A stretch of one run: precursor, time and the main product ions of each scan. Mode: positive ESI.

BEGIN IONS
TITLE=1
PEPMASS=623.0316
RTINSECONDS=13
204.977 7
269.929 8
289.946 8
331.939 5
351.956 6
393.969 14
413.976 9
455.986 6
475.995 23
477.992 28
540.008 81
541.012 9
558.020 29
623.030 100
END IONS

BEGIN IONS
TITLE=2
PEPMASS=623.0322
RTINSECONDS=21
125.992 7
331.954 17
351.955 10
393.973 16
413.980 13
415.968 14
455.991 34
475.992 17
477.985 38
540.005 100
541.008 8
558.015 28
559.010 11
623.033 95
END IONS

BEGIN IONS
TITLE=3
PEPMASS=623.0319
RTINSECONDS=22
269.940 6
289.948 15
331.953 10
353.957 7
393.970 15
413.979 13
415.972 13
455.975 14
475.996 20
477.988 45
540.007 74
541.011 9
558.014 33
623.032 100
END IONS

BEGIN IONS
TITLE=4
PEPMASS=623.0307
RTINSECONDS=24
269.937 7
331.954 13
351.956 8
393.969 18
395.973 7
413.980 14
415.973 11
455.989 14
475.993 20
477.990 29
540.006 94
541.000 10
558.020 28
623.032 100
END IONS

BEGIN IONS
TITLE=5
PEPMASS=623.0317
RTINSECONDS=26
331.954 16
351.960 9
393.969 18
413.977 15
415.972 16
455.984 17
457.980 7
475.993 10
477.989 30
540.007 89
541.011 10
558.016 35
559.015 8
623.032 100
END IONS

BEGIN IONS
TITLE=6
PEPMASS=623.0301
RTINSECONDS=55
329.958 8
333.949 8
351.960 9
393.972 20
413.978 24
415.972 17
455.985 30
475.989 23
477.992 29
540.005 97
541.011 10
558.016 41
559.021 7
623.031 100
END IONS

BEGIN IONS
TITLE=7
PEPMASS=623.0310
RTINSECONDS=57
289.942 9
331.954 14
351.955 13
371.965 7
373.964 8
393.974 22
413.978 9
415.972 7
455.985 19
475.993 22
477.991 31
540.006 100
558.015 25
623.031 89
END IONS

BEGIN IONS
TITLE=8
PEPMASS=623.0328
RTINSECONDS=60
291.941 8
331.948 7
351.957 15
354.940 6
393.972 14
413.976 13
415.969 15
455.987 9
475.992 14
477.989 47
540.006 98
541.007 12
558.015 24
623.033 100
END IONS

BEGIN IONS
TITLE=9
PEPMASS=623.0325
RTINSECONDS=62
290.924 10
331.963 9
393.971 19
413.975 17
415.968 15
455.987 12
475.993 25
477.988 41
478.996 6
520.006 7
540.005 100
541.010 10
558.016 31
623.033 91
END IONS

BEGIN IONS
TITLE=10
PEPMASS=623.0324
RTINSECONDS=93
289.936 9
290.928 8
331.949 16
351.962 12
393.973 17
413.980 15
415.971 9
455.987 11
475.993 18
477.987 35
540.005 88
541.013 10
558.018 23
623.031 100
END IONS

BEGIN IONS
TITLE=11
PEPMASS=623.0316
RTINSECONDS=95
274.932 6
331.954 8
351.955 11
373.959 6
393.973 16
413.980 6
415.972 9
455.987 10
475.994 18
477.986 18
540.006 68
541.002 9
558.014 23
623.032 100
END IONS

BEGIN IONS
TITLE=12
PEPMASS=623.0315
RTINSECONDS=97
289.944 9
290.926 6
331.956 8
351.956 11
393.975 10
413.977 13
415.970 14
455.990 9
475.991 19
477.987 36
540.006 86
541.008 13
558.015 29
623.031 100
END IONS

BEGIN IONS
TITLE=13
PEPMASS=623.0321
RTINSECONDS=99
288.931 6
311.947 7
331.955 10
393.972 10
413.976 9
415.967 13
455.993 11
457.989 5
475.993 13
477.988 34
540.007 90
541.003 6
558.017 27
623.035 100
END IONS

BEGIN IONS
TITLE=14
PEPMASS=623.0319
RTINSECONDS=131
289.942 7
290.926 8
331.958 9
351.961 6
393.977 11
413.975 12
415.973 17
455.986 18
475.998 12
477.987 26
540.006 88
541.014 11
558.012 31
623.031 100
END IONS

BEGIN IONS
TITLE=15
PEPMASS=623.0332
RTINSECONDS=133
331.955 9
351.958 7
353.954 6
393.970 18
413.975 17
415.974 18
455.986 8
457.981 10
475.995 14
477.992 22
540.006 75
541.005 13
558.015 20
623.032 100
END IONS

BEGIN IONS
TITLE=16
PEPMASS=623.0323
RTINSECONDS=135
287.946 6
331.959 16
354.943 6
393.969 19
395.963 6
415.971 10
416.960 7
455.986 15
475.995 17
477.987 30
540.008 87
541.004 10
558.019 26
623.034 100
END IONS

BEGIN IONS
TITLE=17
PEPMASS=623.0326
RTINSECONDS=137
331.953 8
351.961 9
373.966 10
393.971 16
413.978 9
415.974 16
455.987 14
457.981 7
475.993 27
477.992 26
540.007 93
541.016 11
558.015 25
623.032 100
END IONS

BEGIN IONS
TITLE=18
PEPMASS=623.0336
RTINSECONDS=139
246.922 6
269.937 6
289.945 6
336.955 6
393.969 20
413.976 17
415.975 13
455.988 14
475.988 14
477.989 39
540.006 87
541.004 10
558.017 22
623.031 100
END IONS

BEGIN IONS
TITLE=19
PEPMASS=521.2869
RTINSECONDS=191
136.061 100
137.064 6
185.099 5
195.116 5
204.140 5
207.098 7
209.078 5
213.126 5
237.110 7
267.120 6
271.121 5
279.123 7
293.141 5
521.290 46
END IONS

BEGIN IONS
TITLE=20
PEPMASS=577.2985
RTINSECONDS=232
197.077 5
285.131 17
441.246 100
442.250 26
577.301 26
END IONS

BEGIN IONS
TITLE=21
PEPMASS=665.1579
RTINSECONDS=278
577.142 100
578.145 32
579.139 86
580.141 25
581.138 20
623.149 5
625.145 6
665.158 10
END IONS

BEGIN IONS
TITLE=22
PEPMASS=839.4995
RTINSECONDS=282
123.080 1
632.376 1
645.391 1
811.515 1
812.517 1
839.500 100
END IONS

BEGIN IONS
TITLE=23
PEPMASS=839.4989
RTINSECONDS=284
113.062 4
123.079 5
137.058 6
179.067 4
181.084 5
195.100 5
197.078 8
215.131 4
237.114 5
255.121 5
295.150 4
369.193 7
427.227 4
839.498 100
END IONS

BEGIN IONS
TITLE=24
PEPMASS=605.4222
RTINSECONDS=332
123.043 20
137.099 10
169.087 9
193.083 12
197.079 13
209.080 10
211.093 19
223.093 10
277.137 8
281.134 12
329.159 11
341.163 9
345.153 8
605.423 100
END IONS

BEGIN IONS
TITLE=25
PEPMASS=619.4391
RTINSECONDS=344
123.079 1
137.057 2
137.094 1
181.084 2
191.069 1
197.078 1
209.081 1
309.132 1
329.159 1
331.953 1
477.997 1
540.003 5
558.014 2
619.439 100
END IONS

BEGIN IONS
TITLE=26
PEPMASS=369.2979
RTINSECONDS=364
121.060 6
121.102 7
123.042 16
123.079 19
125.017 6
137.058 8
179.070 7
181.084 7
195.102 5
209.080 11
237.112 20
255.120 6
367.177 5
369.297 100
END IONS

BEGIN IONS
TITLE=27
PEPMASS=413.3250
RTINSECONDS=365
107.084 5
109.067 7
123.042 11
123.080 6
123.119 7
135.080 6
135.114 5
137.056 5
137.096 6
163.075 7
209.076 13
223.091 6
255.120 7
413.324 100
END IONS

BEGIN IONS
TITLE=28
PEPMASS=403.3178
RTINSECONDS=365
109.100 5
115.075 8
119.086 5
121.102 7
123.042 8
123.082 13
137.057 15
139.072 5
151.075 9
183.062 10
197.078 14
223.099 5
255.121 9
403.319 100
END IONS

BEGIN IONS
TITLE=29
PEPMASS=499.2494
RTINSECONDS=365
97.064 44
121.061 48
123.042 87
137.058 43
181.082 87
193.083 46
195.099 53
209.080 44
237.110 49
251.123 64
253.143 44
255.122 100
309.164 45
499.250 42
END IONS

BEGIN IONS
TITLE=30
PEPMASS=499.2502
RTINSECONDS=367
123.041 100
137.056 45
137.092 21
179.105 23
181.083 74
183.060 27
195.096 23
197.077 20
209.078 23
223.094 34
237.108 32
255.119 23
295.152 25
369.185 30
END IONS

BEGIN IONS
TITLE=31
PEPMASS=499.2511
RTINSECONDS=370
123.040 76
123.079 40
137.057 60
138.062 36
181.085 100
197.077 45
209.074 41
223.094 38
235.132 35
237.109 70
251.128 37
253.104 36
255.127 36
295.150 44
END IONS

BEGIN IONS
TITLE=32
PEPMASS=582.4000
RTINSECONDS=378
123.040 15
169.049 34
202.122 24
204.138 30
230.117 95
232.133 100
233.136 16
248.129 26
258.112 22
276.123 73
294.134 35
302.102 26
304.117 48
322.128 49
END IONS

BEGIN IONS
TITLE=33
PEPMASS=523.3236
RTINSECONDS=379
123.042 7
209.078 4
223.094 5
237.111 4
465.246 12
521.309 100
523.323 11
END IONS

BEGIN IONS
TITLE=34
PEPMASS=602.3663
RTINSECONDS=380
123.042 22
137.057 11
181.082 16
195.100 12
197.078 12
209.079 17
255.117 11
279.155 10
295.151 9
311.148 11
313.159 9
329.157 16
546.304 16
602.367 100
END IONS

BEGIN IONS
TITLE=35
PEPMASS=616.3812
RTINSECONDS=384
123.041 22
181.082 14
193.083 15
195.097 10
197.077 13
209.079 15
237.109 17
255.124 10
295.148 10
313.163 16
329.154 12
560.316 11
562.336 25
616.382 100
END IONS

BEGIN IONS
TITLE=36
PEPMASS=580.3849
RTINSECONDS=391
181.083 8
202.122 8
209.077 9
274.106 7
302.176 28
330.169 13
348.179 12
362.228 10
376.246 9
404.243 26
405.243 9
478.317 21
524.319 8
580.384 100
END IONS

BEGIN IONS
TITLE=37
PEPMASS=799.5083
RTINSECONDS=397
123.041 23
137.057 18
181.086 20
195.098 15
197.080 25
223.093 13
237.113 25
253.108 13
255.121 15
385.188 13
407.242 35
488.298 30
663.410 17
799.511 100
END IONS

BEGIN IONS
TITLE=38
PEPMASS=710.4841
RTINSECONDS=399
123.041 56
237.111 32
284.127 83
286.142 33
302.140 59
312.123 36
330.133 100
348.144 62
358.202 47
374.123 34
376.140 96
381.190 28
386.196 45
506.275 26
END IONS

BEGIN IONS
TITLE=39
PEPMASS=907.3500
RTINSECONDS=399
123.042 44
181.085 16
195.101 26
197.080 22
209.078 24
223.096 23
255.124 18
269.140 16
295.153 17
529.261 14
651.407 52
652.421 22
905.442 16
907.353 100
END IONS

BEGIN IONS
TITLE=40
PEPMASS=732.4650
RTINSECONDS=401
123.041 15
137.057 12
181.082 7
195.100 6
197.077 6
209.078 8
237.109 6
253.105 5
255.120 9
329.160 6
385.186 6
676.408 6
730.455 29
732.467 100
END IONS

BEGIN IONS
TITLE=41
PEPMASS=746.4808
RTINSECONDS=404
123.040 4
137.056 3
181.083 4
195.098 3
197.078 5
209.079 4
237.110 4
255.118 3
295.153 3
341.161 2
688.403 4
690.416 6
744.465 53
746.482 100
END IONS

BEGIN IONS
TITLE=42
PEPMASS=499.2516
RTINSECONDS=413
123.041 100
137.056 45
179.068 37
179.105 50
181.082 72
195.098 67
197.079 52
209.078 55
223.094 51
237.109 80
255.118 52
293.133 38
295.150 40
497.276 35
END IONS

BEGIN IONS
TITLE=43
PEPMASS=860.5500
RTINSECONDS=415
123.041 1
137.058 1
181.084 1
193.084 1
195.100 1
197.077 1
209.077 1
237.110 1
255.122 1
443.232 1
804.484 3
805.492 1
858.537 7
860.549 100
END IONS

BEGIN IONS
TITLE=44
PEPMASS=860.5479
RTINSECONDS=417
137.058 1
804.483 3
805.484 1
858.534 23
860.548 100
END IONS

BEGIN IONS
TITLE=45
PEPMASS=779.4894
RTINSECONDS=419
123.041 3
137.055 4
195.094 2
197.078 3
237.109 3
255.121 4
721.409 3
722.421 2
723.425 5
724.430 2
777.475 48
779.490 100
END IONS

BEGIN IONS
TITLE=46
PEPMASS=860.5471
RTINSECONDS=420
123.041 10
181.081 6
193.085 4
195.100 5
197.078 5
237.114 4
253.103 5
255.119 8
267.120 7
415.179 5
471.234 7
527.297 4
858.533 18
860.548 100
END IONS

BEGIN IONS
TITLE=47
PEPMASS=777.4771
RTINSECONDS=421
123.041 6
181.084 2
195.098 2
197.076 4
209.077 3
255.120 3
269.134 3
385.181 3
721.410 8
722.426 3
723.427 5
774.510 2
775.520 3
777.474 100
END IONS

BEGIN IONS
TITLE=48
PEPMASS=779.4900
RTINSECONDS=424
123.040 10
137.057 6
181.083 6
195.099 5
209.079 4
237.108 5
253.105 5
325.164 4
381.189 4
387.203 4
403.194 5
723.430 6
777.474 18
779.489 100
END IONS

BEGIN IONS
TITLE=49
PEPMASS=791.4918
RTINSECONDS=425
137.056 1
195.099 1
197.077 1
209.078 1
237.114 1
255.119 1
329.158 1
387.199 1
661.350 1
735.432 4
736.429 2
737.435 1
791.491 100
END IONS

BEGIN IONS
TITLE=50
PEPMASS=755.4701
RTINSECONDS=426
123.041 13
181.083 4
195.099 5
197.075 4
209.079 7
223.093 5
255.118 6
267.122 5
323.146 4
341.155 4
381.188 5
425.209 4
753.453 4
755.470 100
END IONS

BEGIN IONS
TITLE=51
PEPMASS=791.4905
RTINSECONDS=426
123.042 1
181.083 1
195.097 1
209.078 1
223.096 1
661.357 1
679.369 1
735.427 5
736.430 2
791.491 100
END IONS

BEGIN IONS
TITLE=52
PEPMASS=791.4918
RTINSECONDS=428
123.041 1
137.058 1
181.083 1
195.099 1
197.076 1
209.078 1
237.110 1
255.118 1
403.191 1
661.355 1
735.426 4
736.430 2
737.438 1
791.492 100
END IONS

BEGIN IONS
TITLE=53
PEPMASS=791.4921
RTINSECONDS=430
123.042 4
137.057 2
181.083 2
195.100 3
197.080 2
209.078 3
211.094 3
237.111 2
255.120 2
397.187 1
403.193 1
735.428 4
736.433 3
791.493 100
END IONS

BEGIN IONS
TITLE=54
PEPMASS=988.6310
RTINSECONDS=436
123.041 1
137.057 1
181.084 1
195.100 1
197.080 1
223.096 1
269.136 1
277.141 1
339.141 1
351.184 1
932.563 2
933.565 1
986.616 17
988.633 100
END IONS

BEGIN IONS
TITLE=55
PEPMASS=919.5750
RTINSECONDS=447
123.042 1
137.057 1
195.101 1
209.078 2
211.095 1
223.092 1
251.125 1
267.121 1
443.225 1
471.220 1
517.258 1
863.517 3
864.516 1
919.575 100
END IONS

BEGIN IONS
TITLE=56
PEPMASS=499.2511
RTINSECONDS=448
123.041 100
137.056 58
179.068 27
181.084 83
193.080 36
195.100 61
197.078 36
209.077 39
223.093 51
237.109 68
251.125 33
255.120 50
295.153 39
497.238 30
END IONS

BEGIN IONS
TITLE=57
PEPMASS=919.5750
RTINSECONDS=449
123.041 2
137.058 1
181.082 3
195.097 2
211.093 1
237.106 1
253.105 1
255.118 2
279.156 1
311.145 1
459.220 1
499.250 1
863.504 2
919.574 100
END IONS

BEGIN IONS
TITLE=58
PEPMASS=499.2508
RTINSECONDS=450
121.060 35
123.041 100
137.057 56
181.083 56
193.083 31
195.097 39
197.078 29
209.078 42
223.095 35
235.128 44
237.108 41
255.121 46
295.149 33
369.189 33
END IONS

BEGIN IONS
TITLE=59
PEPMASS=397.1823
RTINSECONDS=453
123.040 59
137.058 47
164.080 34
165.050 34
181.083 69
183.064 42
193.083 70
207.099 100
209.077 98
223.095 76
237.111 41
267.118 93
283.116 34
395.202 40
END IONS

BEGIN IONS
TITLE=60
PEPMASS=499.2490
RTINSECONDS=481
123.040 100
137.057 34
163.072 18
181.082 54
193.082 34
195.098 45
197.077 22
209.077 27
223.093 27
235.131 24
237.112 35
251.122 22
255.119 38
295.153 24
END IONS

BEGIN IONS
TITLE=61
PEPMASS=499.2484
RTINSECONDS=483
123.041 100
137.055 45
177.087 42
179.068 66
179.103 45
181.082 92
193.083 52
195.098 59
209.078 64
235.129 54
237.111 75
251.123 54
255.122 68
267.120 50
END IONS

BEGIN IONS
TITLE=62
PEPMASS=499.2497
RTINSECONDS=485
123.041 100
137.057 44
181.084 48
193.083 31
195.098 49
197.077 36
209.077 40
235.129 31
237.109 32
253.107 33
255.120 63
295.151 37
309.165 26
499.251 25
END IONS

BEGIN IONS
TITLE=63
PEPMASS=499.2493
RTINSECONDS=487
123.041 100
179.066 39
181.081 78
193.082 48
195.097 50
197.075 40
209.078 36
223.092 47
237.111 58
251.125 49
255.121 38
295.150 38
309.168 35
499.247 33
END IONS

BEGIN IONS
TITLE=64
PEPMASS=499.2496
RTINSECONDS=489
123.041 84
163.074 34
179.104 37
181.082 100
193.083 35
195.098 47
197.079 47
209.078 46
223.094 43
237.110 69
255.118 55
295.151 50
311.143 37
499.247 35
END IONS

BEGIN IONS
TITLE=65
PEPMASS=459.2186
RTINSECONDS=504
121.059 12
123.041 34
137.057 35
164.080 14
181.083 12
183.061 32
197.079 32
209.080 17
253.106 13
253.140 14
255.121 37
269.135 16
325.160 12
457.349 100
END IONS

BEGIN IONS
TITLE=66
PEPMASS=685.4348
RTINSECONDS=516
123.040 1
685.435 100
END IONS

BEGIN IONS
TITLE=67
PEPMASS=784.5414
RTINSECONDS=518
122.096 100
123.040 16
123.100 14
137.057 12
181.084 10
193.081 10
209.076 12
223.093 9
237.109 15
295.148 10
311.143 9
385.183 9
423.235 9
425.218 8
END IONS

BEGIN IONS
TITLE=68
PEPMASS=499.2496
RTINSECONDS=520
123.041 100
137.056 31
179.068 25
181.084 59
193.083 25
195.098 33
197.077 25
209.080 24
237.109 50
251.127 25
253.106 27
255.119 46
295.153 33
499.250 24
END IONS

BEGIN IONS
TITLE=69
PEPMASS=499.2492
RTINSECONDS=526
123.040 100
137.055 37
179.104 36
181.084 96
195.097 45
197.078 34
209.079 31
235.131 36
237.108 74
253.104 42
255.119 51
293.136 41
369.191 35
497.271 39
END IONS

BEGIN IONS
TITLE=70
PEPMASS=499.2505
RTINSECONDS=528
123.040 100
137.057 57
181.082 70
183.062 40
195.100 50
197.076 41
209.077 61
237.110 77
251.125 59
255.120 42
295.152 36
309.167 44
311.146 43
369.187 42
END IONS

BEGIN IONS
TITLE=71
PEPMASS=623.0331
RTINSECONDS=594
287.952 8
291.936 8
331.955 10
351.962 13
393.971 22
413.978 10
415.973 9
455.989 23
475.995 19
477.988 30
540.010 97
541.004 12
558.018 34
623.030 100
END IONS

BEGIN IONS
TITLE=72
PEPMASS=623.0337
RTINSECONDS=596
125.990 7
269.938 7
274.932 10
291.936 7
331.957 7
393.969 23
455.981 20
475.990 13
477.989 40
494.004 7
540.004 77
558.017 31
559.013 8
623.032 100
END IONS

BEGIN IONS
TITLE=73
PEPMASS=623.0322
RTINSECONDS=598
289.945 11
290.928 8
291.937 8
329.961 9
331.953 11
393.969 16
455.985 13
457.988 11
475.995 18
477.990 35
540.005 100
541.005 13
558.018 34
623.030 87
END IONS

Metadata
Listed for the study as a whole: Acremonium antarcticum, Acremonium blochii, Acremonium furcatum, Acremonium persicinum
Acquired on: impact HD
Preparation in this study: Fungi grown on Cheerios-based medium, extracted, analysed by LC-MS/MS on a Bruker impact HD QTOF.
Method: LC-MS/MS, Bruker impact HD
Medium: Cheerios-based medium
Project: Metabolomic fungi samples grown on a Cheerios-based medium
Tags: Metabolomic, fungi, Microbes, Cheerios
